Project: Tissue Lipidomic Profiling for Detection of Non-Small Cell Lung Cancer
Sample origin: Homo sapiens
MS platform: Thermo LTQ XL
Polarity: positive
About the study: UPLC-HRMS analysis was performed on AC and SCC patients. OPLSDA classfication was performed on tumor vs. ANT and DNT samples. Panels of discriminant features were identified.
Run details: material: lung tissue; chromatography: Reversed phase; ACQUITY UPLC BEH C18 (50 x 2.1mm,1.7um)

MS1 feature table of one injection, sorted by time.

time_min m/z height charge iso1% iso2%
0.73 412.336 3.5e6 - - -
0.77 114.065 3.8e6 - - -
0.77 461.283 3.3e6 - - -
0.77 222.027 3.2e6 - - -
0.80 357.257 4.1e6 - - -
0.80 332.328 3.1e6 - - -
0.80 258.277 2.8e6 - - -
0.82 189.158 2.9e6 - - -
0.84 291.250 3.7e6 - - -
0.86 566.317 4.4e6 - - -
0.86 278.245 4.4e6 - - -
0.86 405.258 3.6e6 - - -
0.86 516.301 3.3e6 - - -
0.86 335.276 2.8e6 - - -
0.88 313.232 3.7e6 - - -
0.88 103.111 2.9e6 - - -
0.90 396.341 3.5e6 - - -
0.93 450.353 4.6e6 - - -
0.93 556.437 3.0e6 - - -
0.97 449.262 4.2e6 - - -
1.00 493.287 4.5e6 - - -
1.00 468.385 4.4e6 - - -
1.00 142.025 2.4e6 - - -
1.04 502.369 3.4e6 - - -
1.04 124.082 2.7e6 - - -
1.06 302.294 3.2e6 - - -
1.08 185.075 4.4e6 - - -
1.10 476.270 3.7e6 - - -
1.10 278.245 3.5e6 - - -
1.12 654.325 2.8e6 - - -
1.24 313.363 3.8e6 - - -
1.27 506.320 3.8e6 - - -
1.31 478.385 2.4e6 - - -
1.37 371.098 4.3e6 - - -
1.37 314.339 3.0e6 - - -
1.41 490.324 2.4e6 - - -
1.44 297.287 4.2e6 - - -
1.44 530.401 3.8e6 - - -
1.44 562.322 3.2e6 - - -
1.47 330.297 3.4e6 - - -
1.51 342.306 3.2e6 - - -
1.53 318.297 3.9e6 - - -
1.53 326.302 3.0e6 - - -
1.55 372.343 3.9e6 - - -
1.55 247.239 3.9e6 - - -
1.57 128.069 2.2e6 - - -
1.59 266.253 3.9e6 - - -
1.59 356.349 2.8e6 - - -
1.61 104.107 4.0e6 - - -
1.61 442.384 3.7e6 - - -
1.61 228.194 3.1e6 - - -
1.78 103.111 3.2e6 - - -
1.80 334.309 2.9e6 - - -
1.80 118.086 2.5e6 - - -
2.02 748.031 2.9e6 - - -
2.04 769.541 4.6e6 2 84 -
2.04 407.330 4.1e6 - - -
2.06 300.288 3.0e6 - - -
2.12 385.348 2.3e6 - - -
2.15 112.087 3.7e6 - - -
2.15 578.416 3.2e6 - - -
2.19 703.503 3.0e6 - - -
2.23 536.369 3.9e6 - - -
2.25 293.282 3.7e6 - - -
2.26 637.464 3.7e6 - - -
2.26 659.980 3.2e6 - - -
2.30 615.453 3.4e6 - - -
2.42 457.443 2.5e6 - - -
2.48 407.332 3.9e6 - - -
2.50 479.372 3.9e6 - - -
2.51 527.402 2.5e6 - - -
2.57 385.350 2.5e6 - - -
2.77 123.055 3.7e6 - - -
2.87 204.123 1.7e6 - - -
2.93 955.566 2.8e6 - - -
3.03 482.322 3.2e6 - - -
3.03 790.556 2.1e6 - - -
3.03 650.661 2.0e6 - - -
3.05 586.466 3.6e6 - - -
3.09 132.101 2.6e6 - - -
3.16 798.560 3.9e6 - - -
3.18 130.159 2.8e6 - - -
3.18 123.055 2.8e6 - - -
3.20 624.444 3.6e6 - - -
3.24 550.390 4.4e6 - - -
3.26 632.463 3.7e6 - - -
3.28 538.385 4.5e6 - - -
3.34 385.349 4.0e6 - - -
3.36 407.331 3.6e6 - - -
3.44 670.467 2.7e6 - - -
3.48 327.252 3.6e6 - - -
3.50 151.061 1.6e6 - - -
3.56 650.473 4.0e6 - - -
3.62 612.162 3.0e6 - - -
3.64 700.488 3.5e6 - - -
3.64 553.196 3.0e6 - - -
3.66 522.390 3.9e6 - - -
3.66 552.195 3.9e6 - - -
3.68 283.281 4.1e6 - - -
3.70 819.514 3.9e6 - - -
3.72 556.528 2.2e6 - - -
3.79 698.496 3.0e6 - - -
3.83 123.055 1.6e6 - - -
3.85 795.512 4.2e6 - - -
3.85 367.334 3.0e6 - - -
3.87 775.563 4.0e6 - - -
3.89 813.542 4.2e6 - - -
3.89 387.288 4.2e6 - - -
3.89 677.491 2.6e6 - - -
3.93 280.262 2.7e6 - - -
3.97 727.507 3.5e6 - - -
3.97 783.569 2.3e6 - - -
3.97 204.122 2.0e6 - - -
4.01 814.552 3.6e6 - - -
4.05 340.356 4.3e6 - - -
4.07 894.595 4.0e6 - - -
4.09 130.159 3.1e6 - - -
4.09 735.491 2.7e6 - - -
4.13 753.500 3.7e6 - - -
4.14 826.589 3.7e6 - - -
4.14 465.343 3.4e6 - - -
4.14 836.537 3.3e6 - - -
4.14 116.070 2.2e6 - - -
4.16 712.524 2.4e6 - - -
4.18 690.501 3.1e6 - - -
4.18 566.413 2.6e6 - - -
4.24 387.287 4.4e6 - - -
4.26 386.273 4.0e6 - - -
4.26 650.531 2.6e6 - - -
4.28 776.573 2.6e6 - - -
4.32 777.499 4.0e6 - - -
4.32 256.261 2.5e6 - - -
4.38 274.271 2.0e6 - - -
4.40 716.515 4.5e6 - - -
4.40 766.530 3.1e6 - - -
4.44 137.045 2.7e6 - - -
4.46 538.514 3.1e6 - - -
4.52 840.563 3.3e6 - - -
4.54 536.498 2.2e6 - - -
4.58 185.074 1.9e6 - - -
4.67 280.260 2.4e6 - - -
4.81 384.342 4.0e6 - - -
4.89 734.559 4.5e6 - - -
4.91 778.524 3.2e6 - - -
4.92 201.636 3.1e6 - - -
4.94 185.054 4.4e6 - - -
5.00 736.535 4.4e6 - - -
5.00 886.537 4.3e6 - - -
5.02 748.536 4.5e6 - - -
5.12 195.636 2.9e6 - - -
5.17 882.588 3.1e6 - - -
5.19 771.507 3.3e6 - - -
5.19 339.341 2.7e6 - - -
5.23 103.111 4.2e6 - - -
5.27 714.535 4.4e6 - - -
5.27 877.551 3.2e6 - - -
5.29 835.523 3.9e6 - - -
5.34 384.342 4.3e6 - - -
5.36 738.497 3.4e6 - - -
5.36 778.526 2.8e6 - - -
5.38 853.552 3.3e6 - - -
5.40 102.090 3.9e6 - - -
5.40 862.543 2.5e6 - - -
5.46 772.516 3.6e6 - - -
5.74 185.055 4.3e6 - - -
5.76 159.039 4.0e6 - - -
5.78 175.889 4.6e6 - - -
5.86 185.074 3.0e6 - - -
5.95 195.636 2.5e6 - - -
6.16 103.111 2.8e6 - - -
6.25 189.637 3.5e6 - - -
6.51 860.605 3.9e6 - - -
6.51 100.507 2.6e6 - - -
6.51 121.122 2.6e6 - - -
6.53 762.572 3.8e6 - - -
6.53 185.054 3.5e6 - - -
6.80 792.544 3.7e6 - - -
6.82 813.599 4.4e6 - - -
6.85 102.090 3.2e6 - - -
6.92 806.559 4.3e6 1 82 -
6.98 881.582 4.2e6 - - -
7.01 717.552 4.5e6 - - -
7.01 601.512 4.1e6 - - -
7.03 863.554 3.4e6 - - -
7.27 338.337 4.2e6 - - -
7.34 756.542 4.2e6 - - -
7.34 102.090 3.7e6 - - -
7.36 103.111 4.4e6 - - -
7.38 792.541 4.1e6 - - -
7.42 744.536 3.4e6 - - -
7.44 502.286 3.2e6 - - -
7.62 185.055 4.0e6 - - -
7.66 183.637 4.4e6 - - -
7.76 190.141 2.9e6 - - -
7.88 776.545 3.2e6 - - -
7.88 769.583 3.2e6 - - -
7.95 744.580 2.9e6 - - -
8.01 521.505 3.2e6 - - -
8.03 764.587 4.1e6 - - -
8.12 776.548 3.5e6 - - -
8.19 185.055 2.7e6 - - -
8.21 196.644 2.5e6 - - -
8.27 603.527 3.1e6 - - -
8.29 790.602 4.2e6 - - -
8.31 882.594 4.4e6 - - -
8.34 821.613 3.8e6 - - -
8.34 705.577 3.6e6 - - -
8.34 789.537 3.1e6 - - -
8.38 809.579 3.4e6 - - -
8.40 834.589 4.0e6 - - -
8.44 728.593 4.4e6 - - -
8.44 769.581 4.0e6 - - -
8.44 282.275 3.3e6 - - -
8.46 103.111 3.5e6 - - -
8.48 764.533 2.6e6 - - -
8.50 577.511 3.6e6 - - -
8.57 772.574 2.9e6 - - -
8.59 541.532 4.1e6 - - -
8.63 769.582 3.9e6 - - -
8.65 735.617 4.0e6 - - -
8.73 185.055 3.1e6 - - -
8.77 785.643 4.0e6 - - -
8.88 541.532 4.2e6 - - -
8.92 904.579 3.2e6 - - -
9.03 793.555 3.4e6 - - -
9.03 751.537 3.0e6 - - -
9.03 815.551 2.9e6 - - -
9.05 785.641 3.3e6 - - -
9.07 865.640 3.1e6 - - -
9.09 774.621 3.0e6 - - -
9.11 789.535 2.8e6 - - -
9.13 707.532 3.9e6 - - -
9.17 788.534 4.5e6 - - -
9.17 834.590 3.5e6 - - -
9.19 768.577 4.0e6 - - -
9.25 757.612 4.0e6 - - -
9.29 725.521 3.8e6 - - -
9.29 809.578 3.5e6 - - -
9.29 282.275 3.5e6 - - -
9.29 796.572 3.2e6 - - -
9.32 677.523 3.7e6 - - -
9.36 799.628 3.1e6 - - -
9.52 282.276 3.5e6 - - -
9.52 820.611 2.6e6 - - -
9.54 627.527 3.4e6 - - -
9.58 771.597 3.2e6 - - -
9.58 733.581 3.0e6 - - -
9.59 538.513 3.5e6 - - -
9.59 746.559 3.4e6 - - -
9.61 384.343 3.2e6 - - -
9.63 738.535 3.7e6 - - -
9.63 725.522 3.1e6 - - -
9.65 747.630 3.0e6 - - -
9.67 824.641 4.4e6 - - -
9.77 549.537 4.5e6 - - -
9.79 627.527 2.9e6 - - -
9.81 185.055 2.7e6 - - -
9.83 814.549 4.1e6 - - -
9.83 185.074 2.1e6 - - -
9.88 746.558 3.2e6 - - -
10.14 159.040 2.5e6 - - -
10.29 767.568 4.1e6 - - -
10.31 548.534 4.1e6 - - -
10.31 730.563 3.0e6 - - -
10.39 103.111 4.2e6 - - -
10.45 735.598 3.6e6 - - -
10.45 771.564 3.4e6 - - -
10.45 770.596 3.3e6 - - -
10.52 798.625 4.5e6 - - -
10.52 797.614 3.5e6 - - -
10.52 788.534 3.0e6 - - -
10.54 122.125 1.9e6 - - -
10.62 794.596 4.1e6 - - -
10.64 339.342 3.4e6 - - -
10.66 282.276 3.6e6 - - -
10.72 719.570 3.6e6 - - -
10.72 124.999 3.3e6 - - -
10.74 775.595 2.2e6 - - -
10.76 777.611 4.1e6 - - -
10.76 822.590 3.0e6 - - -
10.80 750.535 3.6e6 - - -
10.84 768.578 3.4e6 - - -
10.84 732.546 3.2e6 - - -
10.88 814.552 2.5e6 - - -
10.90 663.568 3.7e6 - - -
10.90 339.342 3.5e6 - - -
10.94 900.674 4.4e6 - - -
10.94 788.665 4.1e6 - - -
11.00 745.549 2.8e6 - - -
11.04 785.581 3.8e6 - - -
11.05 849.647 3.0e6 - - -
11.09 840.567 2.6e6 - - -
11.13 822.629 3.6e6 - - -
11.17 867.657 4.4e6 - - -
11.21 773.616 3.4e6 - - -
11.21 124.999 2.3e6 - - -
11.27 833.694 4.0e6 - - -
11.29 282.277 3.2e6 - - -
11.33 732.603 3.4e6 - - -
11.33 788.663 2.8e6 - - -
11.33 785.583 2.8e6 - - -
11.37 794.598 3.3e6 - - -
11.45 836.607 2.7e6 - - -
11.51 627.529 3.8e6 - - -
11.53 805.671 2.4e6 - - -
11.55 841.642 2.7e6 - - -
11.61 798.629 4.5e6 - - -
11.63 782.561 2.7e6 - - -
11.69 124.999 3.4e6 - - -
11.73 783.600 4.0e6 - - -
11.73 724.521 3.7e6 - - -
11.75 792.558 3.6e6 - - -
11.77 836.609 3.7e6 - - -
11.81 751.625 2.3e6 - - -
11.91 867.659 2.6e6 - - -
11.95 728.552 3.8e6 - - -
11.95 769.550 3.5e6 - - -
11.95 792.559 3.0e6 - - -
12.08 282.277 4.0e6 - - -
12.10 617.506 4.5e6 - - -
12.12 749.585 2.8e6 - - -
12.14 705.556 4.2e6 - - -
12.14 406.326 3.3e6 - - -
12.16 774.597 3.0e6 - - -
12.16 758.562 2.8e6 - - -
12.18 744.549 2.7e6 - - -
12.18 385.348 2.5e6 - - -
12.28 753.556 3.1e6 - - -
12.30 832.614 4.3e6 - - -
12.30 643.522 3.7e6 - - -
12.30 603.531 3.2e6 - - -
12.30 579.586 2.7e6 - - -
12.32 756.583 4.4e6 - - -
12.56 785.644 2.8e6 - - -
12.58 203.416 2.9e6 - - -
12.60 185.056 2.6e6 - - -
12.68 768.547 2.7e6 - - -
12.70 185.075 2.4e6 - - -
12.72 813.755 4.2e6 - - -
12.74 124.999 4.1e6 - - -
12.74 736.569 3.0e6 - - -
12.76 620.592 3.8e6 - - -
12.81 756.583 3.3e6 - - -
12.81 638.566 3.1e6 - - -
12.83 282.276 3.3e6 - - -
12.83 768.546 2.9e6 - - -
12.83 791.673 2.7e6 - - -
12.87 973.728 3.4e6 - - -
12.89 809.643 3.3e6 - - -
12.99 836.661 4.6e6 - - -
13.06 595.579 3.3e6 - - -
13.10 621.595 3.1e6 - - -
13.17 781.586 3.2e6 - - -
13.21 159.040 2.2e6 - - -
13.33 800.660 4.2e6 - - -
13.33 602.581 4.1e6 - - -
13.36 748.577 4.3e6 - - -
13.36 630.612 4.0e6 - - -
13.40 894.685 4.0e6 - - -
13.42 593.592 4.3e6 - - -
13.42 339.342 4.2e6 - - -
13.44 663.569 3.6e6 - - -
13.44 718.566 3.4e6 - - -
13.44 731.570 2.4e6 - - -
13.51 850.659 4.5e6 - - -
13.53 773.645 4.0e6 - - -
13.58 747.601 3.8e6 - - -
13.62 844.598 3.3e6 - - -
13.64 640.582 3.4e6 - - -
13.71 663.447 4.4e6 - - -
13.79 185.055 3.3e6 - - -
13.88 759.630 3.5e6 - - -
13.88 828.639 3.3e6 - - -
13.94 802.624 3.3e6 - - -
13.94 746.597 2.7e6 - - -
13.97 790.618 3.3e6 - - -
13.99 620.628 4.1e6 - - -
13.99 834.670 3.6e6 - - -
13.99 122.125 3.0e6 - - -
14.05 839.688 4.1e6 - - -
14.09 668.650 4.0e6 - - -
14.10 690.577 2.7e6 - - -
14.14 786.630 4.3e6 - - -
14.22 826.707 4.3e6 - - -
14.22 670.606 4.0e6 - - -
14.22 872.631 3.1e6 - - -
14.24 647.454 3.8e6 - - -
14.24 658.606 2.9e6 - - -
14.26 130.158 3.2e6 - - -
14.41 274.272 3.2e6 - - -
14.52 646.647 3.3e6 - - -
14.52 119.106 2.8e6 - - -
14.56 674.637 2.3e6 - - -
14.64 228.195 3.3e6 - - -
14.66 577.516 3.8e6 - - -
14.66 764.672 3.6e6 - - -
14.68 893.738 3.2e6 - - -
14.68 130.158 3.1e6 - - -
14.75 678.672 4.3e6 - - -
14.77 790.687 3.7e6 - - -
